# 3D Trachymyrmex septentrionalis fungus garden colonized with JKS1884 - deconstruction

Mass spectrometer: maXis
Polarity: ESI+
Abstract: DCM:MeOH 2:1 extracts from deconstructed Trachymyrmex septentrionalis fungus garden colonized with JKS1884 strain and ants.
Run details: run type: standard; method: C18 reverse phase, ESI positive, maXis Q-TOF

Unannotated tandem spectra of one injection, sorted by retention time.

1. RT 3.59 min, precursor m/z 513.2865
101.0736  7,
116.0647  6,
171.1482  33,
195.1174  9,
199.1439  12,
227.1017  12,
229.0791  6,
245.1171  100,
246.1115  8,
285.0553  6,
342.1825  15,
355.0300  7,
355.1283  7,
359.2197  9,
373.1669  6,
407.0731  6,
407.9615  6,
427.2703  10,
455.2648  18,
456.2511  6,
472.2972  10,
487.2731  7

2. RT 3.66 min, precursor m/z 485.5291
108.0434  2,
156.0115  13,
156.0779  21,
218.0197  6,
236.0398  3,
245.1024  8,
311.0812  64,
312.0850  9,
313.0760  6,
349.0235  11,
367.0355  9,
368.0376  3,
370.0309  4,
385.0500  100,
386.0511  11,
387.0423  3,
388.0446  2,
390.0500  3,
403.0588  4,
455.9871  3

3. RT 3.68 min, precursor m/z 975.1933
333.0634  11,
355.0441  100,
356.0447  16,
357.0431  5

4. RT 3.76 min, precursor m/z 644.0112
193.0700  7,
204.9753  7,
242.9686  7,
244.9287  6,
267.9258  6,
390.9553  7,
393.9191  6,
408.1797  7,
455.9912  10,
518.0131  15,
562.0090  6,
582.0223  15,
583.0076  8,
585.1047  9,
602.0251  100,
603.0259  11,
604.0301  8,
637.9794  9,
639.9631  9,
640.0010  6,
641.0164  12,
644.0127  54

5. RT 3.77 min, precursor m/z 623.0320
287.9451  4,
289.9460  4,
329.9596  4,
331.9528  10,
351.9586  9,
353.9566  4,
373.9651  4,
393.9702  20,
413.9748  13,
415.9707  12,
455.9871  16,
457.9832  6,
475.9935  18,
477.9887  39,
478.9855  4,
540.0057  100,
541.0082  11,
558.0172  31,
623.0314  100

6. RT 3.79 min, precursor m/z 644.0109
125.9910  7,
200.9846  6,
269.9789  6,
300.9816  7,
331.9612  6,
341.8143  7,
360.2045  6,
393.9711  9,
413.9847  7,
439.0983  7,
488.8432  6,
518.0040  8,
540.0110  11,
542.0051  8,
582.0133  23,
602.0237  100,
603.0228  23,
604.0291  13,
619.9630  8,
637.9885  6,
639.9677  29,
644.0142  70

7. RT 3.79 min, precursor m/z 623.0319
269.9353  4,
287.9465  4,
289.9426  5,
290.9263  4,
291.9380  4,
329.9591  4,
331.9530  11,
351.9599  7,
353.9525  5,
393.9698  21,
413.9752  14,
415.9707  14,
455.9882  17,
457.9844  7,
475.9940  21,
477.9886  35,
478.9888  5,
540.0063  100,
541.0069  12,
558.0168  30,
559.0180  4,
623.0327  91

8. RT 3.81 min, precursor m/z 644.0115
229.9652  5,
231.0967  6,
244.9438  5,
285.1254  5,
386.1239  5,
434.9711  5,
455.9696  6,
456.9864  6,
517.9933  5,
523.0526  5,
541.9987  5,
582.0319  10,
584.0351  6,
602.0284  100,
603.0342  5,
604.0126  5,
611.3301  5,
617.9641  5,
619.9822  5,
639.9891  6,
640.9586  5,
644.0097  51

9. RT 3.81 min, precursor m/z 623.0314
287.9475  4,
289.9420  7,
291.9393  4,
329.9579  4,
331.9539  10,
333.9486  4,
351.9591  10,
353.9574  5,
373.9609  5,
393.9714  21,
413.9761  14,
415.9708  15,
455.9863  20,
457.9848  7,
475.9939  20,
477.9889  37,
478.9891  4,
540.0052  100,
541.0093  11,
558.0172  35,
559.0219  4,
623.0321  97

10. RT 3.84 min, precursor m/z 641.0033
239.1201  4,
245.0342  6,
335.9289  5,
337.2034  7,
367.0232  4,
393.9790  4,
455.9822  5,
479.9918  4,
521.9991  5,
540.0121  8,
549.0085  4,
558.7856  4,
564.1333  5,
582.0036  6,
601.9611  7,
602.0203  100,
603.0208  20,
603.9524  4,
621.0643  4,
622.0096  4,
637.9756  5,
640.9985  13

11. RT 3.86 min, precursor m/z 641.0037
133.9696  3,
158.9688  3,
289.1347  4,
313.2039  4,
319.9409  4,
393.9679  4,
398.9656  4,
430.4817  6,
472.1397  4,
495.2068  4,
518.0090  6,
540.0101  5,
562.0295  5,
582.0067  4,
602.0234  100,
603.0283  16,
604.0411  3,
616.7227  3,
622.0402  4,
623.0348  3,
637.9890  3,
641.0018  13

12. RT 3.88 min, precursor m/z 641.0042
136.9200  4,
203.0975  4,
225.8879  4,
262.0742  4,
307.9925  4,
316.9537  4,
337.2102  5,
345.1910  4,
345.9614  4,
432.8544  4,
453.9965  4,
509.1015  4,
524.7426  6,
540.0147  4,
542.6728  4,
582.0111  6,
601.9494  4,
602.0192  100,
603.0270  33,
611.9673  4,
637.9853  5,
641.0116  11

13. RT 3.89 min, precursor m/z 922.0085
129.1035  5,
301.0830  5,
492.5635  5,
506.5508  5,
583.1380  5,
624.0182  8,
626.8488  5,
643.9977  12,
677.9858  6,
699.9872  5,
739.8685  5,
789.0331  5,
789.9857  9,
922.0152  100

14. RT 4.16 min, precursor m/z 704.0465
137.0100  5,
295.1995  5,
304.0919  6,
339.2260  6,
371.1774  6,
483.1604  5,
527.0444  6,
540.0083  9,
556.0382  8,
582.0316  8,
582.9515  7,
602.0254  14,
644.0100  100,
644.1796  7,
645.0148  21

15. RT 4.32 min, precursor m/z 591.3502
117.0686  3,
179.0848  3,
191.0852  4,
233.1329  23,
234.1349  5,
278.1896  100,
279.1923  20

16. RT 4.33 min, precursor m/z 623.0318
269.9386  4,
287.9458  5,
289.9413  6,
290.9258  4,
291.9390  4,
331.9521  10,
333.9492  4,
351.9597  7,
393.9691  21,
395.9659  5,
413.9771  12,
415.9704  12,
455.9862  17,
457.9810  5,
475.9929  18,
477.9893  33,
478.9799  4,
540.0061  89,
541.0085  11,
558.0148  32,
559.0178  4,
623.0315  100

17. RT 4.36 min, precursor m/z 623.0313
289.9424  6,
329.9570  4,
331.9517  11,
333.9477  4,
351.9599  7,
353.9523  4,
393.9695  21,
395.9652  4,
413.9768  13,
415.9736  13,
455.9880  19,
457.9800  5,
475.9940  23,
477.9884  37,
478.9937  4,
540.0056  97,
541.0081  13,
558.0169  32,
559.0156  4,
623.0317  100

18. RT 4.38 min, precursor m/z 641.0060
269.0083  5,
336.9512  5,
436.9936  6,
442.8603  5,
511.0225  5,
520.0358  7,
539.9946  5,
549.2276  5,
582.0450  5,
599.2731  6,
601.7891  5,
601.9459  8,
602.0270  100,
603.0207  15,
609.0195  5,
619.9744  5

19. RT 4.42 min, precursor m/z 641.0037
156.0121  4,
163.0063  5,
265.1258  4,
288.9294  4,
300.9177  4,
313.1929  4,
371.9604  4,
387.1260  5,
395.0674  4,
415.8632  4,
455.9809  5,
467.2242  4,
516.7713  4,
518.0089  6,
538.0102  6,
540.0133  7,
543.0805  4,
582.0131  8,
601.8016  4,
602.0213  100,
603.0189  14,
641.0004  14

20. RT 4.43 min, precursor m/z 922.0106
301.1229  5,
305.1142  6,
333.9692  5,
348.2891  6,
459.1358  5,
504.4429  5,
558.8683  5,
602.9935  6,
675.6360  5,
737.0292  5,
789.9842  13,
873.2263  5,
922.0081  100

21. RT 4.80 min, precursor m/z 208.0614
123.0851  4,
131.9723  3,
133.0901  3,
142.0645  3,
154.0638  3,
166.0777  4,
175.0817  3,
181.0875  7,
183.0187  4,
183.1068  9,
184.1125  100,
185.1029  3,
194.9891  3,
196.1125  7,
206.1893  5

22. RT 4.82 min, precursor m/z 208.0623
123.0669  20,
154.9871  15,
171.0463  14,
184.1138  100

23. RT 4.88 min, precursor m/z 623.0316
289.9418  7,
290.9285  4,
291.9374  5,
331.9546  13,
351.9604  7,
353.9540  5,
373.9617  4,
393.9686  23,
395.9650  4,
411.9818  4,
413.9755  14,
415.9719  14,
455.9868  20,
457.9836  6,
475.9929  24,
477.9883  40,
478.9820  4,
540.0055  100,
541.0087  11,
558.0163  32,
559.0195  5,
623.0313  95

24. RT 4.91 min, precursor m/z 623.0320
289.9409  5,
290.9267  4,
309.9504  4,
331.9532  11,
333.9456  4,
349.9651  4,
351.9590  11,
353.9568  5,
373.9637  4,
393.9704  22,
395.9646  4,
413.9764  14,
415.9716  13,
455.9857  19,
457.9817  7,
475.9937  21,
477.9889  36,
478.9873  5,
540.0060  100,
541.0107  13,
558.0172  33,
623.0318  97

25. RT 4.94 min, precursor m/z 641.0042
352.9477  10,
371.9662  12,
400.3365  9,
471.9130  12,
476.9426  9,
507.2460  10,
517.9990  11,
540.0066  14,
602.0241  100,
603.0366  13,
622.0435  9,
631.0464  10,
641.0014  22

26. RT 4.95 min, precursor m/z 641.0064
154.9282  6,
285.0056  7,
286.9342  6,
352.1359  7,
359.8660  6,
378.9743  6,
427.0620  6,
447.0875  8,
475.9271  6,
477.9886  14,
518.0136  6,
539.9927  8,
562.0039  9,
579.1199  6,
602.0212  100,
603.0218  13,
640.9974  19

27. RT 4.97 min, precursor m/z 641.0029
169.0797  14,
172.9459  20,
188.9153  17,
189.0687  14,
261.0082  18,
262.0729  17,
289.9367  19,
294.0708  20,
337.9827  17,
383.8307  17,
384.0794  14,
459.9927  19,
461.0135  17,
476.9781  33,
510.9876  15,
518.0026  41,
525.9863  15,
540.0089  19,
602.0293  100,
603.0227  16,
623.0283  25

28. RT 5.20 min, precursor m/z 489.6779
268.0965  9,
286.1065  2,
305.0798  2,
314.0858  11,
319.0956  9,
328.1011  32,
329.1034  3,
333.1110  40,
334.1105  5,
342.1168  100,
343.1191  9,
388.1052  3,
489.6761  10

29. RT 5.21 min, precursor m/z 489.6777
268.0955  25,
269.0997  4,
286.1074  8,
287.1052  2,
314.0834  13,
316.0876  4,
319.0961  12,
328.1023  40,
329.1037  3,
333.1117  35,
334.1001  9,
342.1169  100,
343.1196  9,
354.1303  3,
360.0803  2,
378.0811  3,
388.1062  11,
390.1015  4,
489.6778  8

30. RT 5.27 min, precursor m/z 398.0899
133.9701  14,
184.1211  6,
250.9137  8,
259.1012  6,
280.0688  9,
288.0880  7,
292.0778  6,
298.0704  6,
316.0910  21,
329.9593  7,
332.9301  11,
334.0939  100,
335.0889  10,
336.1232  45,
337.1203  22,
337.2076  16,
339.2209  11,
352.1005  6,
355.2099  6,
374.9469  6,
380.3599  6,
398.0949  9

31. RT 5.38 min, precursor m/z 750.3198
127.0786  7,
129.0524  10,
182.1139  6,
336.1191  100,
337.1272  9,
352.8977  5,
360.2486  7,
391.1658  5,
437.1960  20,
490.3158  5,
495.0765  7,
507.0395  6,
546.5203  7,
591.5350  6,
709.5463  6,
728.9557  5

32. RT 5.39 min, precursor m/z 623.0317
269.9371  4,
287.9474  6,
289.9415  8,
291.9389  4,
311.9464  4,
329.9560  4,
331.9522  12,
351.9589  9,
353.9530  5,
393.9706  25,
395.9653  6,
413.9769  16,
415.9721  16,
455.9879  22,
457.9842  7,
475.9924  26,
477.9888  42,
478.9910  5,
540.0057  100,
541.0087  12,
558.0169  34,
623.0316  98

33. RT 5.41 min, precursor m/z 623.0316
269.9351  5,
287.9482  5,
289.9426  9,
290.9279  6,
331.9539  11,
351.9591  10,
353.9551  5,
373.9658  5,
393.9688  26,
395.9678  5,
413.9744  16,
415.9728  13,
455.9866  24,
457.9822  8,
475.9919  27,
477.9894  44,
478.9885  6,
540.0054  100,
541.0079  16,
558.0165  37,
559.0179  5,
623.0320  98

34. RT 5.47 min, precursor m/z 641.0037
209.1331  16,
329.9997  18,
444.9930  17,
519.9447  18,
534.9614  19,
539.9625  18,
581.0336  17,
597.0456  18,
602.0256  100,
603.0333  26,
604.0265  18,
641.0002  21

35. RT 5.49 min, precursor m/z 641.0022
245.1479  13,
274.9305  11,
278.1776  11,
336.1168  13,
337.2057  11,
343.1372  13,
345.0225  13,
351.3015  14,
360.9251  15,
455.9868  12,
491.2624  14,
541.4124  10,
554.9709  14,
572.8926  10,
602.0254  100

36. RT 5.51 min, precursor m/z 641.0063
165.0195  22,
247.9331  21,
343.1365  32,
437.0898  26,
555.9763  21,
600.9603  25,
602.0100  100,
603.0289  28,
632.9814  31,
639.3450  33

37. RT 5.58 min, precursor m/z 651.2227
336.1183  18,
337.1031  100,
338.1028  15

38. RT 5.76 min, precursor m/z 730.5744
111.1155  5,
127.1477  4,
149.1327  4,
164.9327  4,
165.1259  4,
184.0713  100,
185.0782  9,
186.0603  5,
247.0300  5,
263.2386  5,
267.1023  4,
306.2815  7,
307.2827  5,
332.1522  5,
337.2696  10,
426.9015  5,
504.3315  5,
589.5562  29,
590.5521  18,
591.5688  6,
616.9651  4,
717.0200  5

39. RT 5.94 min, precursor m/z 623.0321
269.9352  6,
287.9461  5,
289.9450  8,
290.9287  5,
291.9363  4,
331.9536  12,
351.9612  8,
353.9567  5,
373.9617  5,
393.9700  24,
413.9759  17,
415.9714  14,
455.9876  21,
457.9847  7,
475.9919  24,
477.9878  39,
478.9866  5,
540.0063  100,
541.0090  12,
558.0166  35,
559.0149  5,
623.0322  94

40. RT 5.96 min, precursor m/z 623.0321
269.9376  4,
287.9461  6,
289.9444  8,
290.9283  5,
291.9415  5,
329.9581  6,
331.9532  11,
351.9619  7,
353.9557  4,
393.9695  24,
413.9772  14,
415.9697  15,
455.9868  20,
457.9843  7,
475.9939  22,
477.9889  37,
478.9931  4,
540.0065  100,
541.0101  12,
558.0168  33,
559.0187  4,
623.0318  95

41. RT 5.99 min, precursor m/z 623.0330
269.9349  6,
287.9478  5,
289.9436  6,
291.9373  6,
329.9579  4,
331.9537  14,
351.9587  8,
353.9560  6,
373.9637  4,
393.9703  26,
395.9633  5,
413.9751  18,
415.9721  13,
455.9878  20,
457.9830  7,
475.9920  24,
477.9911  39,
478.9883  6,
540.0063  100,
541.0108  13,
558.0163  34,
623.0320  82

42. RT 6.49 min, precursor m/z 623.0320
269.9347  5,
289.9439  9,
290.9272  5,
291.9386  5,
329.9590  5,
331.9532  14,
333.9490  6,
351.9604  11,
353.9538  6,
373.9631  5,
393.9706  25,
413.9757  16,
415.9707  17,
455.9865  19,
457.9866  6,
475.9938  24,
477.9904  45,
478.9902  8,
540.0063  100,
541.0097  11,
558.0170  35,
623.0320  90

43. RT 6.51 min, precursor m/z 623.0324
287.9478  5,
289.9427  8,
290.9283  5,
291.9379  5,
329.9590  5,
331.9537  11,
333.9479  5,
351.9606  11,
353.9567  6,
373.9644  5,
393.9697  24,
413.9765  17,
415.9730  17,
455.9870  19,
457.9836  6,
475.9932  26,
477.9892  43,
478.9911  6,
540.0053  100,
541.0067  12,
558.0159  31,
623.0325  87

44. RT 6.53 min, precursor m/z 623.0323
269.9353  4,
287.9477  5,
289.9441  7,
290.9259  4,
331.9543  12,
333.9484  5,
351.9586  8,
353.9516  5,
373.9659  5,
393.9695  25,
395.9644  4,
413.9764  14,
415.9697  12,
455.9871  21,
457.9828  7,
475.9935  22,
477.9894  34,
478.9875  5,
540.0056  100,
541.0089  12,
558.0150  31,
623.0320  94

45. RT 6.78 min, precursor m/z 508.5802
127.9906  5,
164.9245  5,
180.0983  6,
220.9498  5,
221.0585  5,
252.9609  5,
257.0307  6,
259.1645  6,
308.3253  6,
321.2542  8,
425.8369  5,
508.5819  100

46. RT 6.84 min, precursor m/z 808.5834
121.0986  7,
146.9810  100,
147.9908  7,
164.9933  9,
184.0712  16,
207.9964  17,
265.2538  8,
438.2140  6,
467.2482  6,
468.2487  8,
481.2814  6,
504.3422  12,
570.5248  6,
603.5423  25,
604.5446  18,
605.5482  11,
625.5205  51,
626.5126  15,
627.5292  7,
749.4949  31,
750.5040  17,
808.5759  54

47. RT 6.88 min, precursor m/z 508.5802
202.1065  5,
255.1693  6,
278.2125  5,
289.1237  6,
458.2519  5,
461.8210  5,
508.5783  100

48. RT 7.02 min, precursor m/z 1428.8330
132.0890  4,
146.9803  5,
181.0885  6,
229.0071  5,
261.0343  11,
300.2918  8,
317.2077  5,
360.2101  5,
390.9615  5,
681.3956  5,
682.6377  100,
683.6339  38,
684.6494  11,
700.6496  6,
753.5878  6,
782.5182  5,
808.5884  6,
809.5850  7,
942.5762  6,
942.6791  9,
943.6668  13,
1104.7294  5

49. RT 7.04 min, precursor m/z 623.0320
125.9907  5,
269.9360  5,
289.9415  10,
291.9398  5,
329.9558  6,
331.9520  15,
333.9515  5,
351.9597  11,
352.9442  5,
393.9709  28,
413.9764  17,
415.9713  18,
455.9865  23,
457.9852  7,
475.9923  25,
477.9875  46,
478.9919  6,
540.0056  100,
541.0071  15,
558.0175  40,
559.0186  5,
623.0326  92

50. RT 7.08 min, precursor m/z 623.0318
269.9346  5,
287.9478  5,
289.9425  7,
291.9386  5,
329.9563  4,
331.9531  11,
333.9479  4,
351.9585  11,
353.9552  6,
373.9630  5,
393.9699  22,
395.9648  5,
413.9775  15,
415.9711  14,
455.9862  23,
457.9816  7,
475.9936  27,
477.9889  39,
540.0056  100,
541.0080  11,
558.0157  31,
623.0324  85

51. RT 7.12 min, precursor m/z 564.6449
163.0166  11,
184.0702  7,
193.0582  5,
219.0907  6,
256.2617  5,
312.3597  5,
340.3967  5,
380.8420  5,
481.2600  5,
562.6298  6,
564.6415  100

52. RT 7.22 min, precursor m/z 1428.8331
104.1045  4,
140.0694  5,
261.0332  9,
359.2959  4,
605.5416  4,
682.6332  100,
683.6345  38,
684.6333  10,
685.6649  4,
700.6489  6,
748.3568  4,
775.5163  4,
808.5672  7,
809.5806  7,
845.6956  5,
927.9348  4,
942.6143  4,
942.6690  14,
943.6850  8,
1104.7388  5

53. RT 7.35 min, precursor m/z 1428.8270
140.0662  5,
184.0725  6,
185.0737  4,
261.0350  8,
262.0552  7,
681.6502  6,
682.6376  100,
683.6418  45,
684.5805  4,
684.6317  13,
684.6868  9,
727.5592  5,
756.5625  5,
774.5560  5,
808.5992  17,
809.5596  4,
844.6962  9,
845.7006  6,
942.6608  19,
943.6750  10,
1106.7198  5

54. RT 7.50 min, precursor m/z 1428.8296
261.0394  13,
282.2760  8,
680.6429  6,
681.5546  4,
681.6630  5,
682.5234  7,
682.6324  100,
683.6359  42,
684.6375  13,
686.5670  4,
723.4785  5,
783.5745  5,
808.5527  7,
808.6068  8,
809.5814  6,
825.5359  4,
844.6759  5,
845.6940  5,
942.5909  4,
942.6642  17,
943.6816  9,
1104.7703  4

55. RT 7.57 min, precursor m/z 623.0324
287.9475  6,
289.9430  8,
291.9373  5,
329.9570  5,
331.9540  13,
351.9599  9,
353.9487  5,
391.9791  4,
393.9698  24,
395.9681  5,
413.9741  14,
415.9712  12,
455.9879  22,
457.9830  8,
475.9942  22,
477.9887  39,
478.9909  5,
540.0060  100,
541.0094  13,
558.0170  31,
559.0191  5,
623.0322  81

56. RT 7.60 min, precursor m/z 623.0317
269.9355  6,
287.9453  5,
289.9413  8,
290.9281  5,
291.9349  5,
329.9533  5,
331.9551  11,
351.9570  10,
393.9696  24,
413.9750  12,
415.9709  16,
416.9522  5,
455.9868  22,
457.9850  7,
475.9916  23,
477.9910  35,
478.9853  5,
540.0059  100,
541.0069  12,
558.0156  36,
620.7079  5,
623.0317  89

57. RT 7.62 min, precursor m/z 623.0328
269.9341  4,
289.9426  6,
290.9249  5,
291.9390  4,
329.9547  5,
331.9540  9,
351.9601  8,
353.9543  4,
373.9615  5,
393.9694  20,
413.9761  15,
415.9692  14,
455.9888  20,
457.9814  7,
475.9918  20,
477.9892  40,
478.9869  4,
540.0058  100,
541.0106  11,
558.0156  35,
620.7070  5,
623.0322  90

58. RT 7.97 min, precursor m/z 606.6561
137.1333  4,
138.1401  3,
144.0013  3,
267.2598  13,
296.3268  12,
317.1630  3,
323.3297  5,
340.9771  3,
352.3917  12,
399.2824  3,
463.3872  3,
590.6614  6,
591.6707  4,
604.6666  4,
606.6542  100

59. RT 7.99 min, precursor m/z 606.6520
135.1107  5,
267.2325  6,
267.2685  16,
268.2749  6,
270.3195  5,
284.3311  6,
295.1151  5,
296.3279  18,
297.2932  5,
323.3336  15,
340.3913  5,
352.3861  12,
354.4031  5,
355.3857  5,
384.2367  5,
590.6403  11,
590.6733  10,
603.5399  8,
604.6699  8,
606.6552  100

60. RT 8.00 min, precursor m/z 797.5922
140.0663  3,
146.9771  8,
184.0735  100,
185.0754  10,
186.0813  5,
207.9975  4,
213.1250  3,
231.2016  3,
437.2080  3,
441.3130  3,
593.5306  3,
603.5172  3,
625.5110  7,
627.5165  3,
649.4328  3,
749.5075  5,
782.5590  7,
783.5820  5,
786.5234  3,
786.6027  14,
787.6117  8,
795.6257  6
